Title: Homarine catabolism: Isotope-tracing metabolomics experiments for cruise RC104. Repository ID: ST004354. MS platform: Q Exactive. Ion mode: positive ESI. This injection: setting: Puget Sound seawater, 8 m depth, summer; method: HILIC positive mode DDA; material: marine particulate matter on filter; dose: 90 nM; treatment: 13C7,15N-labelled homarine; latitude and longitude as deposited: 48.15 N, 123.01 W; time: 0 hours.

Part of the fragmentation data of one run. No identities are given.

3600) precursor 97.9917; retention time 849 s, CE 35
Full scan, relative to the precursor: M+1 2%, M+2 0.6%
#m/e;Int.
56.9656;1000

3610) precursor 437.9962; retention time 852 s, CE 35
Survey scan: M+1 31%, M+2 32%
#m/e;Int.
56.9646;96
61.9900;107
69.9513;123
69.9900;102
70.0826;107
72.0493;110
72.9344;143
89.0604;148
204.9362;112
223.0420;118
256.9407;144
274.9595;1000
276.0000;121
289.2154;166
319.8187;140
326.3475;111

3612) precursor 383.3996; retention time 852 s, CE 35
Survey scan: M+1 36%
#m/e;Int.
65.9535;240
94.9380;311
104.0478;263
111.8456;218
193.1341;333
226.8937;296
248.9471;288
266.9577;1000
267.9587;315
282.9348;502
290.9234;582
308.9353;421
327.2002;251
329.2759;241
336.2196;290

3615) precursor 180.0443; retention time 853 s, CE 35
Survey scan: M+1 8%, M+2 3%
#m/e;Int.
56.9656;613
97.9918;283
116.0021;549
134.0125;1000
134.9988;197
139.0178;50
152.0230;274
153.0094;256
156.9812;89
157.0283;140
158.0148;83
174.9917;180
176.0254;126

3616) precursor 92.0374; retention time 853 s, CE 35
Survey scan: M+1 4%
#m/e;Int.
52.0190;1000
61.8863;69
65.0268;254
66.0219;89
67.0073;66
71.9873;79
75.9397;74
82.0109;68
83.0886;93

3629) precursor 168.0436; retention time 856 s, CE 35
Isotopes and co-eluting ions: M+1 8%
#m/e;Int.
84.0119;71
100.0247;35
101.0256;32
102.0223;818
104.0016;32
118.0352;34
120.0327;656
122.0119;283
125.0382;59
140.0040;47
140.0223;184
143.0486;60
145.0278;1000
163.0202;125
163.0383;348
168.0436;150

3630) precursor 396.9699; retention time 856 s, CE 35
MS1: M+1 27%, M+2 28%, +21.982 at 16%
#m/e;Int.
51.0022;294
61.9894;275
62.0757;252
69.9929;314
103.0062;282
103.0114;275
192.9899;953
210.9683;283
211.0008;651
216.0058;1000
216.1864;286
234.0175;434
239.0227;376
306.7866;331
370.8991;431

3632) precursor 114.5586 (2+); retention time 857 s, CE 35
#m/e;Int.
55.0549;71
67.5720;49
68.0501;48
69.0705;107
70.0658;78
72.0815;1000
73.4294;48
79.0548;106
85.0766;68
86.0844;73
96.0812;155
97.0652;81
97.0845;53
98.0968;125
132.9661;185
150.9764;307
168.9872;95
215.6833;457

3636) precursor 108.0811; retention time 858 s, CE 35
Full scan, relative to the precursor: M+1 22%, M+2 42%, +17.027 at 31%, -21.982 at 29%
#m/e;Int.
59.9830;18
61.9543;18
79.0272;18
108.0812;1000

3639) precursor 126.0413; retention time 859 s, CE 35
#m/e;Int.
69.9302;128
72.8883;147
85.0514;143
101.0254;1000
102.0223;918
103.0193;166
103.0256;926
109.0052;141
119.0358;485
120.0327;731
121.0150;659
121.0359;674

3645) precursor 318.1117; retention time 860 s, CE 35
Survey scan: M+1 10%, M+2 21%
#m/e;Int.
201.0068;75
219.0169;99
230.0334;148
248.0440;428
254.0333;235
268.0490;63
270.0644;213
272.0438;165
272.0797;148
286.0596;63
288.0747;160
289.9241;204
290.0903;733
294.9286;130
295.0958;704
312.9029;57
313.1064;1000
318.1124;183

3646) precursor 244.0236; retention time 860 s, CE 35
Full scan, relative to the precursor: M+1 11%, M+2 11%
#m/e;Int.
82.0144;56
100.0248;373
118.0351;274
179.9811;381
197.9917;1000
202.9971;151
214.9554;34
215.9564;142
221.0077;219
233.9668;134
238.9347;64
238.9724;144
244.0240;31

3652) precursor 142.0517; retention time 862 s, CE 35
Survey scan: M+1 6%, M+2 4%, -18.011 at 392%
#m/e;Int.
69.9656;172
69.9988;171
84.9337;175
96.0529;283
101.0251;188
119.0360;153
136.9966;1000
137.0017;338

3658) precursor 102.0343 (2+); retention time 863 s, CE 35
#m/e;Int.
56.9656;621
58.0659;105
59.0611;64
60.9584;1000
67.0293;54
67.5106;254
74.0606;201
74.0971;204
76.0537;48
76.5157;81
78.9686;57
79.0184;627
83.0489;49
88.0236;423
90.5263;141
92.2141;48
123.6833;50
173.7169;49

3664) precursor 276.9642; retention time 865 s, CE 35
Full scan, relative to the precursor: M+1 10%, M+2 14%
#m/e;Int.
57.0706;144
100.0247;119
118.0350;96
155.9813;88
161.0958;60
162.0994;97
173.9916;116
178.1303;62
178.9968;176
179.9811;280
197.0077;201
197.9917;570
218.1626;64
221.1368;74
230.9335;63
234.1837;75
234.1937;114
235.1885;1000

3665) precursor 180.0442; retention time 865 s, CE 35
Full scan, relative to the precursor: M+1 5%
#m/e;Int.
56.9656;531
57.0706;41
82.0144;96
97.9917;280
100.0247;794
116.0021;561
118.0351;541
123.0402;46
134.0125;1000
134.9990;88
139.0177;51
141.0510;33
152.0230;208
153.0094;64
156.9654;42
157.0284;112
174.9377;33
174.9756;56

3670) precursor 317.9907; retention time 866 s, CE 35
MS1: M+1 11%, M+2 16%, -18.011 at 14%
#m/e;Int.
179.9813;73
197.9920;101
201.0073;66
219.0170;56
230.0332;139
248.0437;436
254.0337;238
268.0489;103
270.0639;203
272.0438;129
272.0807;137
272.1049;46
276.9650;44
286.0592;60
288.0752;174
290.0906;672
295.0958;608
313.1066;1000

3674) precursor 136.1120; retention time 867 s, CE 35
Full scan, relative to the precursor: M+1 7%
#m/e;Int.
121.0889;14
136.1121;1000

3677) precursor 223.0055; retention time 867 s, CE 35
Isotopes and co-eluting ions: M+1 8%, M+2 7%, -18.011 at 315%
#m/e;Int.
100.0249;225
102.0223;292
118.0352;190
120.0144;329
120.0328;381
138.0246;140
138.0431;221
143.0300;122
149.0233;143
176.9357;278
181.9781;348
194.9463;452
197.9918;228
199.9888;1000
204.9942;138
217.9619;156
217.9994;332
223.0049;158

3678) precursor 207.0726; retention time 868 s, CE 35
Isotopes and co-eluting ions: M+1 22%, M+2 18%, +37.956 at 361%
#m/e;Int.
59.9399;80
78.9072;84
81.0340;121
89.9262;77
100.0248;185
102.0224;1000
118.0351;92
120.0145;93
120.0326;600
143.0301;318
161.0408;170
183.9745;507
183.9825;130
201.9849;939
201.9935;169

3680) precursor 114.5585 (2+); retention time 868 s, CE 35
#m/e;Int.
55.0550;69
55.7722;50
69.0705;130
70.0658;84
71.0692;55
72.0815;1000
73.3759;55
73.4587;55
78.7616;52
79.0549;191
86.0848;56
96.0814;160
97.0848;103
98.0969;109
110.2570;52
158.0733;58
158.6449;55
215.6794;475

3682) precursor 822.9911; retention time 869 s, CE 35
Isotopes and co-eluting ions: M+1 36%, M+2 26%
#m/e;Int.
133.0279;972
216.2452;120
230.9950;331
248.0216;1000
345.9891;111
363.0155;687
478.0091;144
593.0040;32

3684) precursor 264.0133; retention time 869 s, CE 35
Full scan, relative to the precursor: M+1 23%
#m/e;Int.
120.0146;651
120.0326;193
138.0251;323
173.9918;291
176.9360;314
178.9967;343
179.9811;506
194.9461;925
197.0076;317
197.9921;1000
199.9519;390
199.9895;248
217.9623;594
218.0000;721
223.0045;186
226.8772;204
239.9708;165

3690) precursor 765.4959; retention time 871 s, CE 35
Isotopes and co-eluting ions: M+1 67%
#m/e;Int.
57.9163;42
62.0796;43
62.0895;44
89.0848;39
133.0278;1000
173.9049;41
217.8184;41
230.9953;233
248.0216;816
291.6928;43
309.3714;41
363.0163;215
382.0855;42
478.0098;136
497.4503;44
593.0024;207
720.5222;45

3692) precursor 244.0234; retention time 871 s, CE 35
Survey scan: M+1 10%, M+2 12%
#m/e;Int.
82.0144;135
100.0248;402
118.0351;132
179.9811;438
197.9918;1000
202.9972;137
219.0122;32
221.0076;140

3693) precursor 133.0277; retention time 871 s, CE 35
#m/e;Int.
50.0216;771
58.0396;867
62.5092;830
67.7602;820
73.7269;851
73.7296;827
73.7727;1000
73.7753;840
101.5660;811
117.0884;792
128.3480;849

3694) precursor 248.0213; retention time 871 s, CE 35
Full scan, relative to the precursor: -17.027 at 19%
#m/e;Int.
77.0795;175
116.8634;148
121.0583;184
129.9628;140
133.0279;1000
158.1128;159
174.8161;144
237.9521;145

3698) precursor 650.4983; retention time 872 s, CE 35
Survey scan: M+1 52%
#m/e;Int.
59.0680;44
133.0278;1000
153.8974;53
182.2125;47
212.9614;48
230.9954;282
244.2332;53
248.0218;836
268.1112;49
280.7032;53
329.0804;55
346.1772;45
363.0164;240
460.9811;73
478.0103;280
593.0007;89
609.1440;57
636.4211;67

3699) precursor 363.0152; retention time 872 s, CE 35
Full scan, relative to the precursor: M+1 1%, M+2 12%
#m/e;Int.
83.8720;31
116.0012;37
133.0279;1000
230.9953;69
251.0462;36
300.9961;32

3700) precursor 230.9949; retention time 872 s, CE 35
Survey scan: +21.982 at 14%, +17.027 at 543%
#m/e;Int.
54.9287;625
86.0101;619
97.9384;615
127.8737;655
138.8984;673
141.0003;859
158.0271;743
214.0894;1000
226.8784;654
226.8901;767

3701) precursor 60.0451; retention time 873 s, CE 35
#m/e;Int.
60.0452;878
60.0582;334
60.0645;1000

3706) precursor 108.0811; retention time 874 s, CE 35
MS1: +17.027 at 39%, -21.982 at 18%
#m/e;Int.
69.9152;22
69.9797;17
72.9290;17
92.0214;20
104.9599;16
108.0811;1000

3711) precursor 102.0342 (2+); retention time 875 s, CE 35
#m/e;Int.
56.9656;754
58.0660;71
60.9585;648
67.5107;340
70.0132;98
70.0377;59
73.5112;52
74.0607;243
74.0971;212
76.5158;192
79.0185;1000
79.6917;54
84.0813;50
88.0237;611
90.5264;166
99.5316;129
116.9257;68
204.1878;62

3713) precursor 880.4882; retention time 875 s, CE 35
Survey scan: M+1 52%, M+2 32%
#m/e;Int.
64.0350;35
107.9856;34
133.0279;815
157.0942;38
174.8265;50
230.9951;363
248.0216;1000
281.3249;34
301.9984;71
363.0154;328
478.0091;155
497.7643;40
593.0035;205
707.9955;155

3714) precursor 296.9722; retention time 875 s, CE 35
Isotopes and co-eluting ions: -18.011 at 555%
#m/e;Int.
57.0780;255
60.0452;1000
61.0393;245
62.0608;301
95.9060;339
126.8874;265
130.8416;276
140.0561;282
165.1710;292
170.8776;288
181.1170;264
199.9891;452
217.9996;557
226.8745;285
256.2638;399

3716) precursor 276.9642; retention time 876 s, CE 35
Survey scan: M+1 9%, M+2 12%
#m/e;Int.
51.9219;47
57.0706;59
82.0146;68
97.9140;56
100.0247;282
118.0355;120
125.1323;55
153.0003;52
155.9808;84
173.9916;194
178.9972;370
179.9810;590
197.0076;362
197.9919;1000
215.1755;62
231.1376;49
235.1885;461

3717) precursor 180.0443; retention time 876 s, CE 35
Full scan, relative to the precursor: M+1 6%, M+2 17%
#m/e;Int.
56.9656;270
57.0707;32
82.0143;89
97.9919;97
100.0248;1000
116.0021;226
118.0351;834
123.0403;85
134.0125;452
136.0454;69
141.0508;58
152.0231;127
156.9650;31
157.0286;45
174.9388;38
174.9756;68

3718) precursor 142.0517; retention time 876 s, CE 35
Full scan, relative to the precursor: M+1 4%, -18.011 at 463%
#m/e;Int.
63.8961;457
66.9868;411
69.9858;478
72.9417;457
72.9495;514
72.9966;433
96.0528;1000
134.1701;435
136.9961;599
137.0019;604

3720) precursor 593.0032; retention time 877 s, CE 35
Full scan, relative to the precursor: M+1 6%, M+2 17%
#m/e;Int.
116.0017;42
133.0279;870
230.9949;296
248.0217;1000
363.0150;72

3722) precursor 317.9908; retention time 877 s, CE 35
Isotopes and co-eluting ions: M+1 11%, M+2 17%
#m/e;Int.
77.0784;110
95.1020;105
131.0206;109
179.9815;225
197.0082;311
197.9917;279
230.0331;137
248.0441;427
270.0646;164
274.7906;102
288.0751;140
290.0906;918
295.0963;950
295.8370;110
313.1065;1000

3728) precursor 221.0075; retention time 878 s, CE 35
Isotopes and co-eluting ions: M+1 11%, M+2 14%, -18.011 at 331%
#m/e;Int.
82.0144;81
100.0248;381
118.0352;461
136.0455;260
156.9280;30
174.9387;89
179.9812;447
192.9493;136
197.9918;1000
202.9969;97
215.9650;39
216.0023;388
221.0079;107

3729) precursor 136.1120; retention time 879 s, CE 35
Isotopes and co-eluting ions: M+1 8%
#m/e;Int.
121.0887;23
136.1121;1000

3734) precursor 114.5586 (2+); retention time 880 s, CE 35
#m/e;Int.
54.3185;46
55.0550;73
58.1955;46
64.9967;51
69.0705;221
70.0659;80
72.0815;1000
73.5558;56
79.0549;163
85.0765;66
86.0606;65
86.0843;58
96.0812;162
98.0970;98
101.4061;54
106.7137;48
204.1945;55
215.6812;484

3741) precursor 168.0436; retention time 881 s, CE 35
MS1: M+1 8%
#m/e;Int.
84.0119;72
102.0223;791
111.0255;33
120.0327;708
122.0120;277
125.0379;68
127.0171;31
140.0040;34
140.0224;147
143.0485;44
145.0278;1000
163.0382;308
168.0435;143

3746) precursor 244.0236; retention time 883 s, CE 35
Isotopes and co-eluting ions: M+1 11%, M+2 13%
#m/e;Int.
82.0144;163
100.0248;442
118.0351;157
179.9812;472
197.9918;1000
202.9972;169
214.2633;46
221.0077;171

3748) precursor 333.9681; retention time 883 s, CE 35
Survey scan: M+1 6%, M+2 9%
#m/e;Int.
72.8869;74
83.1128;79
118.0230;75
269.9258;264
270.0465;104
287.9362;197
288.0574;1000
290.0902;136
304.0521;123
306.0682;814
311.0731;131
329.0844;155

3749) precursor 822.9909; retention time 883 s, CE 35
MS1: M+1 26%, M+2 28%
#m/e;Int.
133.0278;879
218.8263;61
230.9950;292
248.0215;1000
345.9890;106
363.0155;632
460.9819;44
478.0096;148

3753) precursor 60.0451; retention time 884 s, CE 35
#m/e;Int.
60.0451;987
60.0582;351
60.0645;1000

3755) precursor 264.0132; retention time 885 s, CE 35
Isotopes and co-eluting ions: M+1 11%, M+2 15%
#m/e;Int.
118.0351;265
120.0144;709
138.0248;725
138.0434;338
143.0301;388
173.9913;350
176.9354;496
179.9811;594
194.9461;757
197.0077;694
197.9922;1000
199.9514;469
199.9882;305
217.8843;438
217.8969;946
217.9621;957
217.9994;886
223.0052;268

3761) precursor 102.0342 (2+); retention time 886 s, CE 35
#m/e;Int.
56.9656;937
58.0658;160
60.9585;1000
67.5105;403
70.0132;101
74.0608;451
74.0972;302
76.5157;241
79.0185;981
88.0237;721
90.5263;129
91.5629;60
93.7517;59
97.0082;73
123.6799;60
135.9573;65
144.6760;63
181.5349;63

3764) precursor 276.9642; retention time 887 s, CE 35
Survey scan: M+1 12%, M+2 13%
#m/e;Int.
57.0707;115
100.0249;108
118.0354;87
155.9815;128
162.0998;65
173.9919;238
177.1276;62
178.1308;76
178.9972;346
179.9812;485
197.0079;402
197.9919;1000
220.0236;83
230.9337;97
234.1846;108
235.1887;916
253.9488;66
271.9635;58

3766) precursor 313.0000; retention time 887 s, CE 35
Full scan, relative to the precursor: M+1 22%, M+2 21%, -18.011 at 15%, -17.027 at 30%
#m/e;Int.
56.0779;86
67.1003;100
69.9627;109
72.9717;95
73.0079;93
87.1007;116
91.0548;1000
117.0399;184
135.0502;125
145.0348;129
149.0238;274
176.0257;130
189.0245;216
191.2242;109
251.0252;305
274.0403;119

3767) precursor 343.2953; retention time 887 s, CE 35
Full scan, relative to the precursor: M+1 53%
#m/e;Int.
63.0532;32
70.0270;34
91.1001;31
96.0685;32
105.0337;34
109.9907;32
163.0755;39
184.9827;35
213.1546;32
219.0118;52
219.0245;128
234.9261;41
234.9646;59
239.9691;81
240.2321;1000
291.9582;35
337.9373;97

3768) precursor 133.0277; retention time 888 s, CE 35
#m/e;Int.
78.1108;852
92.0898;1000
105.1397;906
108.1423;858

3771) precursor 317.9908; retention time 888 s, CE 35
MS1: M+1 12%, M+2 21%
#m/e;Int.
178.9972;48
179.9810;98
197.0076;49
197.9922;55
201.0064;61
219.0171;104
230.0331;132
248.0437;487
254.0330;232
268.0490;103
270.0643;203
272.0445;174
272.0799;182
288.0749;165
290.0906;875
293.0804;57
295.0959;732
313.1064;1000

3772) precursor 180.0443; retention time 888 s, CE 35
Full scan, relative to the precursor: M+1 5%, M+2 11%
#m/e;Int.
56.9656;429
82.0145;83
97.9918;160
100.0248;1000
116.0022;367
118.0352;750
123.0407;62
134.0126;688
134.9990;31
136.0454;43
139.0180;51
141.0510;64
152.0230;197
153.0098;37
156.9655;33
157.0287;88
174.9388;63
174.9758;82

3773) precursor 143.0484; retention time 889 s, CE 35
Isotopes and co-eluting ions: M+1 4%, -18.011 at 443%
#m/e;Int.
55.9751;146
60.9584;256
69.9510;149
69.9533;181
73.9542;145
95.0496;316
100.0253;175
114.1154;308
118.0354;250
119.9877;221
120.0241;194
120.0328;296
122.8841;183
136.0455;187
137.9983;1000
139.8461;158

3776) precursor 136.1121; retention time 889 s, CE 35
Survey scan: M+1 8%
#m/e;Int.
121.0888;19
136.1122;1000

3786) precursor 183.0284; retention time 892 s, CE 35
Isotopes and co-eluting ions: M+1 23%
#m/e;Int.
110.0717;156
134.9993;31
135.9919;55
136.0006;36
136.9965;667
153.0096;39
154.0104;35
155.0069;1000
160.0123;264
166.1337;97
178.0230;438
183.0287;30

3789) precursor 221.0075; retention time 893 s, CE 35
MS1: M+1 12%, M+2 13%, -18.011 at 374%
#m/e;Int.
82.0144;56
100.0248;350
118.0351;389
136.0455;246
162.0993;50
174.9388;92
179.9810;428
192.9492;175
192.9578;33
197.9545;38
197.9917;1000
202.9972;107
215.9650;40
216.0023;287
221.0077;148

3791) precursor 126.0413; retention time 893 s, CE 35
#m/e;Int.
55.8924;126
101.0254;869
102.0222;1000
103.0193;167
103.0256;624
119.0359;681
120.0327;686
121.0150;638
121.0360;381

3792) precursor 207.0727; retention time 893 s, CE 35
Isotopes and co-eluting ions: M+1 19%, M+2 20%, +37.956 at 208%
#m/e;Int.
72.9892;132
84.0122;129
100.0247;339
102.0222;1000
118.0351;175
120.0327;631
143.0300;756
161.0408;253
183.9745;611
184.0454;171
201.9851;882
201.9940;154
202.0229;136

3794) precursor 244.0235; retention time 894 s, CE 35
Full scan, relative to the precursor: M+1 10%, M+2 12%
#m/e;Int.
82.0144;103
100.0248;356
118.0351;178
179.9810;467
197.9917;1000
202.9970;127
221.0076;163
238.9722;34

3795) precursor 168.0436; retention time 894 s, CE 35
#m/e;Int.
84.0119;51
102.0223;802
104.0015;40
120.0327;678
122.0119;329
125.0380;74
140.0040;35
140.0222;169
143.0486;43
145.0277;1000
163.0199;85
163.0383;348
168.0437;99

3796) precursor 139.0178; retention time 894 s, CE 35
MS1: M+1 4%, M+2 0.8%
#m/e;Int.
56.9656;1000
97.9918;128
116.0023;215
134.0125;130

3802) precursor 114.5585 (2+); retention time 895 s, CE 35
#m/e;Int.
55.0549;79
58.0659;61
69.0705;113
70.0659;50
72.0814;1000
76.0238;54
79.0547;172
86.0607;61
96.0812;108
98.0968;123
104.0828;51
127.3002;67
150.9764;166
156.4944;48
168.9868;55
183.9319;52
190.7047;54
219.9591;161

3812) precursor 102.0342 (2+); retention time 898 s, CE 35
#m/e;Int.
56.9656;534
58.0658;102
59.0611;83
60.9584;1000
67.4910;47
67.5106;241
70.0134;69
73.4681;44
74.0607;221
74.0971;164
76.5158;134
79.0185;553
79.5202;47
83.8402;50
88.0237;396
90.5264;105
97.0081;92
99.5316;90

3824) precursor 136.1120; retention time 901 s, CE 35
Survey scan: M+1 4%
#m/e;Int.
121.0889;18
136.1121;1000

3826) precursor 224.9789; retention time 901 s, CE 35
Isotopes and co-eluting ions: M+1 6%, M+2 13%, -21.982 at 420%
#m/e;Int.
70.0658;45
96.0813;169
134.9990;444
153.0095;444
158.0150;532
176.0255;686
178.9472;377
179.0059;60
181.0312;64
196.9578;383
199.0414;101
201.9632;1000
202.0219;32
208.1807;122
218.9338;78
219.9737;576
224.9789;143

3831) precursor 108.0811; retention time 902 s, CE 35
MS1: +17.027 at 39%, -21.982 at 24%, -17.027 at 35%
#m/e;Int.
52.9286;16
69.9204;16
72.8866;21
72.9276;28
72.9379;18
87.1034;19
108.0811;1000

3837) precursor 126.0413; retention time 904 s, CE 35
#m/e;Int.
85.0517;137
101.0253;549
102.0223;1000
103.0195;212
103.0257;674
119.0358;468
120.0143;110
120.0325;554
121.0151;565
121.0360;473

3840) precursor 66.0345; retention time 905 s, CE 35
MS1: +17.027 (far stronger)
#m/e;Int.
62.7113;33
66.0346;1000

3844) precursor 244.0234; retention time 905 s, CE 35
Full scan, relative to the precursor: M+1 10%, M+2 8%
#m/e;Int.
82.0143;39
100.0248;318
118.0352;291
179.9811;417
197.9918;1000
202.9972;198
215.9565;133
221.0078;212
233.9669;137
238.9352;68
238.9726;126

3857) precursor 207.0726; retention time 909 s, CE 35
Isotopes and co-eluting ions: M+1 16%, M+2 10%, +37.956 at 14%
#m/e;Int.
50.0023;85
69.9803;83
87.1008;94
100.0246;210
118.0351;244
120.0323;99
143.0302;1000
159.0739;103
161.0405;183
201.9846;128
202.0226;251
